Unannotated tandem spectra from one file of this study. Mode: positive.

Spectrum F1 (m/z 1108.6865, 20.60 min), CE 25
[72.0809, 0.499]
[86.0966, 0.536]
[120.0809, 1.000]
[129.1023, 0.243]
[130.0500, 0.341]
[136.0758, 0.763]
[147.0765, 0.583]
[248.1243, 0.663]
[270.1449, 0.242]
[416.2141, 0.768]

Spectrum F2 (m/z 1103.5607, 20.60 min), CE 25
[72.0812, 0.536]
[84.0448, 0.282]
[86.0969, 0.558]
[120.0812, 1.000]
[129.1027, 0.253]
[130.0503, 0.325]
[136.0761, 0.765]
[147.0768, 0.533]
[248.1246, 0.505]
[416.2145, 0.527]

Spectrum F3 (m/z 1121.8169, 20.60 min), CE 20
[72.0811, 0.232]
[86.0967, 0.339]
[120.0810, 0.438]
[130.0501, 0.271]
[136.0760, 0.349]
[147.0766, 0.698]
[248.1244, 0.651]
[270.1451, 0.200]
[416.2141, 1.000]
[417.2173, 0.197]

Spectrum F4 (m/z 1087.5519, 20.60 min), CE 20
[70.0652, 0.225]
[72.0809, 0.223]
[86.0966, 0.287]
[120.0808, 0.413]
[136.0757, 0.332]
[141.1023, 0.126]
[169.0973, 0.298]
[270.1450, 0.233]
[288.1555, 1.000]
[289.1590, 0.133]

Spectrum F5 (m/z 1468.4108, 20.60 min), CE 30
[120.0818, 0.286]
[129.1032, 0.527]
[136.0767, 0.272]
[147.0774, 0.322]
[169.0981, 0.265]
[248.1250, 0.783]
[270.1457, 0.404]
[398.2041, 0.280]
[416.2148, 1.000]
[440.2149, 0.299]

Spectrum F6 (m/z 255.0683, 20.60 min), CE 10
[255.0683, 1.000]

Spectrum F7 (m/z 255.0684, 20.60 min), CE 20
[255.0683, 1.000]

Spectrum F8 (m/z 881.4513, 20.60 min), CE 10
[86.0944, 0.198]
[130.0479, 0.103]
[147.0745, 1.000]
[248.1223, 0.391]
[416.2124, 0.882]
[417.2157, 0.170]
[544.2713, 0.105]
[702.3405, 0.180]
[879.8465, 0.200]
[879.9466, 0.337]

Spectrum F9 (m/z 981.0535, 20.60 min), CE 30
[72.0811, 0.578]
[84.0447, 0.298]
[86.0967, 0.514]
[120.0811, 1.000]
[129.1026, 0.271]
[130.0502, 0.213]
[136.0760, 0.677]
[147.0767, 0.273]
[248.1245, 0.264]
[416.2145, 0.202]

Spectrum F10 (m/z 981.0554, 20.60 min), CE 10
[86.0967, 0.149]
[130.0501, 0.168]
[147.0766, 1.000]
[148.0798, 0.050]
[248.1243, 0.502]
[249.1279, 0.047]
[270.1450, 0.112]
[398.2036, 0.088]
[416.2141, 0.989]
[417.2172, 0.194]

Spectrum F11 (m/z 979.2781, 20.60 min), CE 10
[86.0961, 0.207]
[120.0804, 0.047]
[130.0495, 0.184]
[147.0760, 1.000]
[148.0792, 0.051]
[248.1238, 0.514]
[270.1446, 0.114]
[398.2031, 0.086]
[416.2138, 0.901]
[417.2168, 0.172]

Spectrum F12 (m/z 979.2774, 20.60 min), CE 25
[72.0802, 0.586]
[84.0438, 0.217]
[86.0958, 0.605]
[120.0802, 1.000]
[129.1017, 0.183]
[130.0493, 0.248]
[136.0752, 0.732]
[147.0759, 0.410]
[248.1237, 0.370]
[416.2137, 0.396]

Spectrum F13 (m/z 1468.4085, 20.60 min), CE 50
[70.0661, 0.712]
[72.0817, 0.321]
[84.0453, 0.398]
[84.0817, 0.998]
[86.0974, 0.290]
[120.0817, 0.579]
[129.1031, 1.000]
[136.0766, 0.396]
[141.1031, 0.191]
[147.0772, 0.198]

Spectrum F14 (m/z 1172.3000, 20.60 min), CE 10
[148.0600, 1.000]
[217.0815, 0.077]
[245.0764, 0.516]
[277.1026, 0.064]
[334.1240, 0.366]
[376.1168, 0.447]
[377.1205, 0.077]
[462.2191, 0.279]
[463.2220, 0.061]
[575.3025, 0.080]

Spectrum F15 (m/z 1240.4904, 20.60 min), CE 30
[70.0660, 0.823]
[72.0816, 0.505]
[86.0973, 0.463]
[120.0816, 0.875]
[129.1030, 0.662]
[136.0765, 0.710]
[141.1030, 0.502]
[169.0979, 0.762]
[270.1456, 0.357]
[288.1561, 1.000]

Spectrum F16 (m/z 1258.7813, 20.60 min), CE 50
[70.0659, 0.678]
[72.0815, 0.383]
[84.0451, 0.492]
[84.0815, 1.000]
[86.0972, 0.376]
[120.0814, 0.805]
[129.1029, 0.983]
[130.0505, 0.210]
[136.0763, 0.507]
[141.1029, 0.196]

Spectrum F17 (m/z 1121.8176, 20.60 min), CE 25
[72.0807, 0.506]
[84.0443, 0.275]
[86.0963, 0.521]
[120.0807, 1.000]
[129.1022, 0.298]
[130.0498, 0.292]
[136.0756, 0.735]
[147.0764, 0.460]
[248.1242, 0.450]
[416.2141, 0.443]

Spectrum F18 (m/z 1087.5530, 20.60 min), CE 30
[70.0653, 0.531]
[72.0809, 0.504]
[84.0445, 0.272]
[86.0965, 0.468]
[120.0809, 1.000]
[129.1024, 0.352]
[136.0758, 0.708]
[141.1024, 0.270]
[169.0973, 0.345]
[288.1556, 0.428]

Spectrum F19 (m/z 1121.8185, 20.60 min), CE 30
[72.0805, 0.493]
[84.0442, 0.325]
[86.0962, 0.467]
[120.0805, 1.000]
[129.1020, 0.352]
[130.0496, 0.281]
[136.0755, 0.718]
[147.0762, 0.363]
[248.1241, 0.390]
[416.2139, 0.309]

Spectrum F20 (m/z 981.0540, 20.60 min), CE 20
[72.0811, 0.712]
[84.0447, 0.225]
[86.0967, 0.833]
[120.0810, 1.000]
[130.0501, 0.352]
[136.0759, 0.778]
[147.0766, 0.771]
[248.1244, 0.726]
[398.2032, 0.227]
[416.2142, 0.995]

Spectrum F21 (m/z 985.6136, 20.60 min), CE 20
[72.0780, 0.472]
[86.0936, 0.748]
[120.0781, 0.765]
[130.0472, 0.305]
[136.0730, 0.585]
[147.0737, 0.827]
[248.1218, 0.676]
[270.1426, 0.189]
[416.2121, 1.000]
[417.2153, 0.193]

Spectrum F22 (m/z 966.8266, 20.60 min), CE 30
[70.0654, 0.386]
[72.0810, 0.607]
[84.0447, 0.268]
[86.0967, 0.553]
[101.0712, 0.204]
[120.0810, 1.000]
[129.1024, 0.297]
[136.0759, 0.672]
[169.0973, 0.252]
[288.1556, 0.387]

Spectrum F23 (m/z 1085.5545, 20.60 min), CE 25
[70.0650, 0.461]
[72.0807, 0.490]
[86.0963, 0.531]
[120.0806, 0.920]
[129.1016, 0.233]
[136.0750, 0.706]
[141.1019, 0.230]
[169.0966, 0.499]
[270.1445, 0.323]
[288.1551, 1.000]

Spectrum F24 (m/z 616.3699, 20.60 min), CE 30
[70.0630, 0.121]
[84.0787, 0.169]
[85.0264, 0.224]
[86.0943, 0.108]
[120.0788, 0.113]
[129.1003, 0.199]
[422.3255, 0.317]
[440.3361, 1.000]
[441.3394, 0.110]
[616.3697, 0.231]

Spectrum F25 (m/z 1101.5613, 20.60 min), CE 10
[130.0492, 0.076]
[147.0761, 0.696]
[148.0791, 0.042]
[248.1236, 0.267]
[398.2027, 0.038]
[416.2133, 1.000]
[417.2164, 0.199]
[544.2721, 0.061]
[645.3200, 0.033]
[702.3414, 0.054]

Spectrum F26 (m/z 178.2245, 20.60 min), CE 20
[55.9341, 0.102]
[96.9608, 0.041]
[114.9714, 1.000]
[119.0854, 0.092]
[127.9797, 0.049]
[128.9506, 0.033]
[137.0960, 0.030]
[137.9874, 0.306]
[145.9902, 0.045]
[155.9747, 0.106]

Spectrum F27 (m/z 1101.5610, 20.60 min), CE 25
[72.0807, 0.520]
[84.0443, 0.269]
[86.0963, 0.542]
[120.0807, 1.000]
[129.1021, 0.259]
[130.0498, 0.338]
[136.0753, 0.758]
[147.0760, 0.545]
[248.1239, 0.607]
[416.2138, 0.514]

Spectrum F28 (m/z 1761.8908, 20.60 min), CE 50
[70.0663, 0.654]
[72.0819, 0.221]
[84.0455, 0.279]
[84.0819, 1.000]
[86.0976, 0.226]
[120.0818, 0.390]
[129.1033, 0.875]
[136.0767, 0.268]
[141.1033, 0.171]
[147.0775, 0.173]

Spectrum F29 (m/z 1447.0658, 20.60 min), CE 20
[70.0656, 0.076]
[129.1027, 0.065]
[141.1026, 0.059]
[169.0976, 0.217]
[191.1030, 0.047]
[270.1453, 0.153]
[288.1557, 1.000]
[289.1592, 0.131]
[416.2146, 0.090]
[440.2141, 0.134]

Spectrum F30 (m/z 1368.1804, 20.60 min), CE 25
[104.0532, 0.182]
[129.1025, 0.246]
[186.0763, 0.119]
[204.0870, 0.174]
[217.0821, 0.305]
[230.1139, 0.180]
[245.0770, 1.000]
[274.0923, 0.288]
[376.1174, 0.125]
[462.2197, 0.122]

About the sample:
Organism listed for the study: Homo sapiens
Dataset: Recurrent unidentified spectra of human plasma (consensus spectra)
